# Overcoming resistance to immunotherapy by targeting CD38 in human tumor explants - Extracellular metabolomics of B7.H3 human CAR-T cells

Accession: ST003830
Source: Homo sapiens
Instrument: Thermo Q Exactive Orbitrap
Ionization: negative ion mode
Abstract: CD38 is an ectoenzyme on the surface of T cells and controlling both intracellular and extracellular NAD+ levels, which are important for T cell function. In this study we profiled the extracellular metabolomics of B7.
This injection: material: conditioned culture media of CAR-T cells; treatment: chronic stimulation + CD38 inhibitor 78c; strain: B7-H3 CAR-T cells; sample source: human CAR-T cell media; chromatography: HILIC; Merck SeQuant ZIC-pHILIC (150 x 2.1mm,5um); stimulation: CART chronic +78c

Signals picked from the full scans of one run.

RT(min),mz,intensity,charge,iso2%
18.18,404.825,4.1e5,-,-
18.18,202.939,3.5e5,-,-
18.18,814.606,3.5e5,-,-
18.18,920.570,3.3e5,-,-
18.18,582.736,3.0e5,-,-
18.18,494.783,2.8e5,-,-
18.18,158.950,2.7e5,-,-
18.18,670.684,2.6e5,-,-
18.18,388.851,2.6e5,-,-
18.18,623.711,2.5e5,-,-
18.20,586.701,8.9e5,-,-
18.20,692.668,6.0e5,1,46
18.20,97.984,5.2e5,-,-
18.20,196.905,4.8e5,-,-
18.20,426.807,4.6e5,-,-
18.20,134.973,4.1e5,-,-
18.20,550.743,2.8e5,-,-
18.20,456.776,2.4e5,-,-
18.22,360.835,4.3e5,-,-
18.22,588.699,3.6e5,-,-
18.22,322.841,2.5e5,-,-
18.24,72.969,2.6e6,-,-
18.24,282.887,3.8e5,-,-
18.24,420.799,3.2e5,-,-
18.26,292.827,1.2e6,-,-
18.26,320.843,1.2e6,-,-
18.26,480.737,1.1e6,-,-
18.26,216.915,7.5e5,-,-
18.26,414.765,6.8e5,-,-
18.26,520.729,6.6e5,-,-
18.26,336.817,5.6e5,-,-
18.26,442.781,4.8e5,-,-
18.26,564.719,4.7e5,-,-
18.26,482.734,4.1e5,-,-
18.26,222.891,4.0e5,-,-
18.26,294.825,3.4e5,-,-
18.26,177.931,2.9e5,-,-
18.26,522.727,2.7e5,-,-
18.28,708.641,3.1e5,1,44
18.28,496.710,2.9e5,-,-
18.28,298.861,2.7e5,-,-
18.28,416.763,2.7e5,-,-
18.28,260.905,2.6e5,-,-
18.32,154.915,1.8e6,-,-
18.32,374.773,4.8e5,-,-
18.32,602.675,3.3e5,-,-
18.34,91.022,4.8e5,-,-
18.56,156.908,4.3e5,-,-
18.72,94.993,8.6e5,-,-
18.74,416.841,9.2e5,1,-
18.74,456.834,4.2e5,-,-
18.78,122.967,1.8e6,-,-
18.78,334.896,9.1e5,-,-
18.78,294.903,6.6e5,-,-
18.78,400.868,6.0e5,1,-
18.78,173.104,2.7e5,-,-
18.84,154.947,9.7e5,-,-
19.10,95.980,6.8e5,-,-
19.28,683.270,1.4e6,1,8
19.32,94.993,1.0e6,-,-
19.56,95.980,6.8e5,-,-
19.76,101.024,1.1e6,-,-
19.96,94.993,1.3e6,-,-
